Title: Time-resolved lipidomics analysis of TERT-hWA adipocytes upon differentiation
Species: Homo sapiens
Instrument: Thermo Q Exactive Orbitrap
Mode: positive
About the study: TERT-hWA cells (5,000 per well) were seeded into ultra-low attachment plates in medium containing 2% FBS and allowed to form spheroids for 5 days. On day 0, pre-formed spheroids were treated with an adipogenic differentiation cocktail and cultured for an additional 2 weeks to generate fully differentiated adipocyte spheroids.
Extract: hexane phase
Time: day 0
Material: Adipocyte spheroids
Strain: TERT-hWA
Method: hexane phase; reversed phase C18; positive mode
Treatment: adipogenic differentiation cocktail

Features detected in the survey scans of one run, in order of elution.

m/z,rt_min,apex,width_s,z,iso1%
409.849,34.04,8.3e3,46,-,-
642.659,34.04,7.8e3,38,-,-
329.889,34.08,1.1e4,57,-,-
366.250,34.08,1.0e4,87,-,-
568.714,34.08,9.7e3,49,-,-
316.929,34.08,9.2e3,46,-,-
310.275,34.08,9.1e3,27,-,-
315.909,34.13,1.3e4,76,-,-
360.906,34.13,1.1e4,57,-,-
389.947,34.17,1.2e4,40,-,-
302.922,34.17,9.2e3,19,-,-
255.122,34.17,7.7e3,27,-,-
282.171,34.22,1.2e4,95,-,-
370.819,34.22,1.1e4,79,-,-
296.875,34.22,1.1e4,92,-,-
311.185,34.22,8.5e3,16,-,-
310.202,34.26,1.2e4,49,-,-
285.131,34.31,8.7e3,27,-,-
446.276,34.31,8.2e3,19,-,-
346.260,34.35,1.1e4,76,-,-
504.746,34.35,1.0e4,90,-,-
385.813,34.35,1.0e4,43,-,-
257.212,34.35,8.1e3,27,-,-
600.673,34.40,1.1e4,73,-,-
656.746,34.40,9.8e3,35,-,-
282.208,34.44,1.0e4,73,-,-
311.930,34.44,9.3e3,13,-,-
442.870,34.44,9.2e3,19,-,-
511.780,34.44,8.3e3,24,-,-
368.265,34.53,1.0e4,49,-,-
400.168,34.53,1.0e4,19,-,-
293.211,34.58,1.0e4,35,-,-
324.202,34.58,9.1e3,22,-,-
274.238,34.62,1.1e4,38,-,-
464.287,34.62,1.0e4,79,-,-
306.264,34.62,8.2e3,24,-,-
304.301,34.67,1.0e4,62,-,-
267.269,34.67,9.9e3,27,-,-
476.839,34.67,9.2e3,19,-,-
408.850,34.71,1.0e4,11,-,-
